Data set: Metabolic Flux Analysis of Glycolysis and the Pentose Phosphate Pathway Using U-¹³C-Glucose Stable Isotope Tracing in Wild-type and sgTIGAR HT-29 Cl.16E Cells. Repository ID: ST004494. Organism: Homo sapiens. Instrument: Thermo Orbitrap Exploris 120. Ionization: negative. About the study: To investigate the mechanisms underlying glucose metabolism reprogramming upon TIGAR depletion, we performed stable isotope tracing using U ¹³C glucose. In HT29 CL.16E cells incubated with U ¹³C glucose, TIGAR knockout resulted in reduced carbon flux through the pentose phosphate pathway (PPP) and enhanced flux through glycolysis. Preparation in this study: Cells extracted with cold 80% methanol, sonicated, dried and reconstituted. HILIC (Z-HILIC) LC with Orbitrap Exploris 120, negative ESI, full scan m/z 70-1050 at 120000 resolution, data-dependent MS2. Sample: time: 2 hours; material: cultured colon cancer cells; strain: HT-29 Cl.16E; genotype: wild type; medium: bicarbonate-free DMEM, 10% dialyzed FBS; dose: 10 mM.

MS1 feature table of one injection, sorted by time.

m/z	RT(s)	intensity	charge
130.087	342	5.1e5	-
608.836	342	4.7e5	-
521.983	342	4.2e5	-
804.789	342	3.4e5	-
278.884	342	2.7e5	-
518.845	342	2.7e5	-
88.040	342	2.6e5	-
978.188	342	2.0e5	-
390.900	342	1.9e6	-
296.895	342	1.4e6	-
330.879	342	7.2e5	-
706.813	342	4.3e5	-
606.904	342	3.0e5	-
120.032	342	2.6e5	-
532.829	342	2.6e5	-
388.944	342	2.4e5	-
316.910	342	3.8e5	-
296.882	342	3.0e5	-
218.933	342	2.6e5	-
318.877	342	9.5e5	-
804.218	342	4.4e5	-
458.810	342	2.9e5	-
300.909	342	2.6e5	-
732.723	343	2.0e5	-
652.756	343	2.7e5	-
259.022	343	2.0e5	-
556.787	343	5.5e5	-
318.920	343	5.0e5	-
676.746	343	2.8e5	-
254.913	344	1.2e6	-
534.805	344	9.8e5	-
176.931	344	9.5e5	-
202.932	344	6.5e5	-
610.800	344	4.7e5	-
298.858	344	4.4e5	-
654.764	344	4.0e5	-
554.779	344	3.4e5	-
618.785	344	2.8e5	-
237.902	344	2.8e5	-
668.815	344	2.5e5	-
632.782	344	2.4e5	-
690.796	344	2.3e5	-
826.772	344	3.9e5	-
474.813	344	3.5e5	-
752.741	344	2.5e5	-
366.991	344	2.1e5	-
152.986	344	6.9e5	-
510.859	344	6.9e5	-
260.939	344	6.1e5	-
398.908	344	2.4e5	-
774.723	344	2.2e5	-
296.869	344	2.2e5	-
924.749	344	2.0e5	-
197.895	344	1.7e6	-
434.852	344	3.8e5	-
717.803	344	2.3e5	-
593.802	344	2.2e5	-
356.862	344	2.1e5	-
228.063	344	2.0e5	-
336.877	344	2.0e5	-
496.863	344	1.9e5	-
535.037	345	4.1e5	-
450.838	345	3.0e5	-
420.868	345	2.6e5	-
176.890	345	2.5e5	-
691.778	345	2.5e5	-
229.083	345	2.1e5	-
630.818	345	8.4e5	-
728.795	345	6.1e5	-
234.029	345	4.8e5	-
513.822	345	2.9e5	-
540.054	345	2.8e5	-
548.815	345	2.4e5	-
352.861	345	2.4e5	-
585.077	345	2.1e5	-
642.790	345	2.0e5	-
198.893	345	5.2e5	-
679.806	345	2.1e5	-
532.841	346	1.5e6	-
624.177	346	1.1e6	1
621.167	346	3.1e5	-
293.098	346	1.2e6	1
194.900	346	1.1e6	-
622.170	346	9.0e5	1
322.044	346	8.1e5	-
135.021	346	7.8e5	-
397.095	346	6.2e5	-
399.102	346	6.1e5	-
166.975	346	3.6e5	-
198.899	346	2.8e5	-
301.125	346	2.2e5	-
290.088	346	1.0e6	1
750.777	346	5.6e5	-
168.989	346	4.3e5	-
848.754	346	3.0e5	-
733.099	346	2.8e5	-
581.829	346	1.8e5	-
117.010	346	7.1e5	-
265.148	346	4.1e5	1
179.884	346	3.8e5	-
229.012	346	3.0e5	-
116.072	346	1.9e5	-
89.024	347	7.7e5	-
652.800	347	7.3e5	-
71.014	347	1.6e6	-
168.981	347	1.1e6	-
456.846	347	7.5e5	-
772.760	347	3.3e5	-
870.736	347	2.7e5	-
641.809	347	2.2e5	-
570.797	347	1.9e5	-
554.823	347	8.5e5	-
238.977	347	5.5e5	-
674.783	347	2.8e5	-
202.969	347	2.3e5	-
119.017	347	2.1e5	-
112.922	347	1.8e5	-
277.028	348	8.5e5	-
247.032	348	4.7e5	-
296.982	348	3.6e5	-
576.805	348	3.1e5	-
279.035	348	2.4e5	-
296.820	348	2.0e5	-
141.017	348	1.6e6	-
275.022	348	1.6e6	1
408.012	348	1.0e6	1
137.028	348	8.2e5	-
278.032	348	4.2e5	-
274.025	348	3.9e5	1
691.027	348	1.3e6	-
696.043	348	3.5e5	-
119.017	348	3.4e5	-
713.009	348	3.1e5	-
331.948	348	2.7e5	-
789.004	348	2.5e5	-
550.998	348	2.2e5	-
276.032	348	1.8e5	-
569.052	348	1.8e5	-
593.050	348	8.6e5	1
545.981	348	6.4e5	-
547.923	348	3.8e5	-
323.029	348	3.2e5	-
525.941	348	2.7e5	-
598.066	348	2.6e5	-
643.959	348	2.6e5	-
645.900	348	2.2e5	-
91.031	348	1.8e5	-
565.048	349	1.8e6	1
575.081	349	1.6e6	-
241.012	349	1.4e6	1
568.058	349	6.2e5	1
427.964	349	4.4e5	-
736.977	349	2.0e5	-
660.982	349	1.9e5	-
508.013	349	6.7e5	1
448.004	349	5.3e5	-
639.000	349	4.5e5	-
804.086	349	4.3e5	-
659.040	349	4.1e5	-
535.037	349	2.0e5	-
664.057	349	1.9e5	-
137.028	349	9.8e5	-
429.032	349	6.8e5	-
430.036	349	6.2e5	-
637.058	349	6.1e5	1
150.971	349	4.1e5	-
642.074	349	3.7e5	-
850.036	349	3.5e5	-
513.029	349	2.4e5	1
453.021	349	2.2e5	-
118.014	349	1.7e6	-
308.005	349	1.1e6	-
73.021	349	6.9e5	-
948.920	349	2.3e5	-
114.056	349	2.1e5	-
730.077	350	1.0e6	1
377.034	350	3.8e5	2
271.984	350	3.7e5	-
523.013	350	3.4e5	-
614.089	350	3.3e5	-
712.066	350	2.2e5	-
501.031	350	1.4e6	1
654.082	350	1.4e6	1
311.977	350	1.0e6	-
941.113	350	6.3e5	1
200.947	350	5.2e5	-
963.095	350	4.8e5	1
403.054	350	4.3e5	-
387.972	350	3.4e5	-
755.074	350	3.2e5	1
274.009	350	2.2e5	-
952.103	350	2.1e5	-
211.026	350	2.1e5	-
70.234	350	1.9e5	-
948.654	350	1.8e5	-
329.975	350	1.8e5	-
195.992	350	1.8e5	-
232.010	350	1.9e6	1
519.041	350	1.5e6	1
443.046	350	1.2e6	-
865.118	350	1.1e6	1
87.009	350	6.2e5	-
102.970	350	2.8e5	-
476.078	350	2.1e5	-
322.045	350	2.1e5	-
90.028	350	2.0e5	-
259.022	351	5.3e5	-
244.997	351	3.9e5	-
676.064	351	2.5e5	-
887.100	351	2.2e5	-
112.052	351	1.5e6	-
141.017	351	1.4e6	-
752.060	351	8.8e5	1
985.076	351	2.4e5	-
157.014	351	2.1e5	-
175.025	351	2.0e5	-
329.987	351	7.3e5	-
541.023	351	6.8e5	1
173.009	351	3.8e5	-
409.954	351	3.4e5	-
774.041	351	3.1e5	-
405.982	351	2.6e5	-
300.866	351	2.6e5	-
174.988	351	2.1e5	-
351.969	351	4.9e5	-
134.047	351	4.2e5	-
296.895	351	3.7e5	-
872.019	351	3.2e5	-
563.005	351	3.1e5	-
113.015	351	2.7e5	-
682.964	351	2.0e5	-
497.102	351	1.9e5	-
194.947	352	1.2e6	-
660.983	352	4.1e5	-
197.895	352	4.1e5	-
427.964	352	3.8e5	-
364.968	352	2.4e5	-
758.959	352	2.2e5	-
780.942	352	1.9e5	-
547.923	352	3.2e5	-
449.946	352	2.3e5	-
569.905	352	1.9e5	-
318.877	352	5.1e5	-
471.928	352	2.1e5	-
667.883	352	1.8e5	-
331.948	352	1.8e5	-
219.062	352	3.2e5	-
216.928	353	5.1e5	-
314.905	353	2.4e5	-
467.091	353	1.2e6	1
116.007	353	5.8e5	-
149.009	353	3.0e5	-
554.823	353	2.3e5	-
141.017	354	1.8e6	-
336.887	354	4.9e5	-
456.846	354	4.7e5	-
434.864	354	2.3e5	-
203.067	354	2.0e5	-
340.859	354	1.9e5	-
576.805	354	3.2e5	-
121.030	354	2.9e5	1
165.019	354	4.4e5	1
478.828	354	2.1e5	-
209.030	354	1.8e5	-
154.966	354	3.8e5	-
73.021	355	5.2e5	-
194.906	355	4.8e5	-
119.017	355	2.1e5	-
238.910	355	2.7e5	-
116.929	355	4.3e5	-
134.895	355	3.9e5	-
132.029	355	2.7e5	-
131.026	355	2.5e5	-
385.001	355	2.0e5	-
265.043	355	1.8e6	-
134.018	355	1.4e6	1
74.024	355	2.3e5	-
112.012	356	9.9e5	-
72.017	356	6.1e5	-
133.033	356	4.0e5	-
200.955	356	2.1e5	-
178.026	356	1.8e5	-
73.021	356	7.1e5	-
88.040	356	6.5e5	-
365.520	356	2.8e5	-
732.048	356	2.0e5	1
132.029	356	1.1e6	-
87.036	356	1.0e6	-
296.057	356	7.3e5	-
342.895	356	2.5e5	-
131.026	357	8.9e5	-
173.009	357	1.4e6	1
112.012	357	1.1e6	-
88.040	357	8.7e5	-
177.023	357	7.1e5	-
114.019	357	3.6e5	-
113.016	357	2.9e5	-
89.043	357	2.7e5	-
282.958	357	4.7e5	-
260.892	357	3.2e5	-
178.026	357	2.9e5	1
146.966	357	2.2e5	-
115.022	357	1.8e5	-
201.026	357	1.7e6	-
364.961	357	2.6e5	-
168.043	358	6.3e5	-
118.014	358	5.4e5	-
116.929	358	4.5e5	-
134.895	358	3.2e5	-
362.051	358	3.1e5	1
327.071	358	1.9e5	-
134.047	358	4.8e5	-
138.971	358	1.9e5	-
178.973	358	3.7e5	-
174.947	358	2.0e5	-
605.043	358	1.8e5	-
583.061	359	3.0e5	-
239.017	359	4.7e5	-
766.127	359	3.1e5	-
750.153	359	3.0e5	1
744.145	359	2.6e5	-
118.014	359	1.6e6	1
145.062	359	5.8e5	-
851.216	359	2.8e5	-
146.046	359	2.5e5	-
927.211	359	1.9e5	-
89.024	359	1.2e6	-
646.168	359	1.1e6	-
280.036	359	9.7e5	-
137.028	359	8.9e5	1
72.993	359	8.2e5	-
387.117	359	6.5e5	1
728.171	359	3.9e5	-
289.033	359	2.3e5	-
830.237	359	2.0e5	1
1012.299	360	4.1e5	1
668.150	360	3.2e5	1
112.986	360	2.6e5	-
205.074	360	2.4e5	-
118.014	360	1.5e6	-
145.062	360	1.4e6	1
202.079	360	1.3e6	1
122.985	360	8.9e5	-
171.041	360	5.9e5	-
425.146	360	3.9e5	1
119.017	360	3.8e5	-
73.041	360	3.2e5	-
74.025	360	1.9e6	1
829.234	360	8.0e5	-
73.021	360	6.4e5	-
731.257	360	3.4e5	-
791.278	361	1.6e6	1
145.062	361	1.3e6	-
630.194	361	1.2e6	1
408.012	361	9.0e5	1
203.087	361	7.5e5	-
974.344	361	4.8e5	1
192.062	361	3.5e5	-
201.071	361	4.1e5	1
159.078	361	2.8e5	-
88.988	361	1.8e5	-
463.102	361	1.8e5	-
813.260	361	9.0e5	1
128.035	361	6.2e5	-
87.009	361	5.9e5	-
996.326	361	3.5e5	1
548.191	361	3.2e5	-
690.217	361	2.8e5	1
147.030	361	2.6e5	-
114.056	361	2.4e5	-
360.528	361	2.1e5	-
118.993	361	1.9e5	-
357.125	361	1.8e5	-
169.046	361	1.5e6	-
134.037	361	3.6e5	-
113.015	361	2.2e5	-
185.057	362	7.2e5	1
895.263	362	1.9e5	-
112.052	362	1.0e6	-
168.989	362	4.9e5	-
119.017	362	3.9e5	-
562.973	362	2.3e5	-
88.040	362	6.1e5	-
480.982	362	3.1e5	1
246.073	362	3.0e5	1
89.024	363	9.6e5	-
175.036	363	6.5e5	1
135.040	363	3.8e5	1
712.197	363	4.9e5	-
201.026	363	1.8e6	-
327.070	363	2.0e5	-
116.007	364	7.6e5	-
567.087	364	3.4e5	-
154.062	364	3.3e5	1
118.014	364	1.0e6	-
529.131	364	5.3e5	1
204.988	364	2.2e5	-
112.052	364	1.0e6	-
545.105	364	3.1e5	-
536.069	364	2.0e5	-
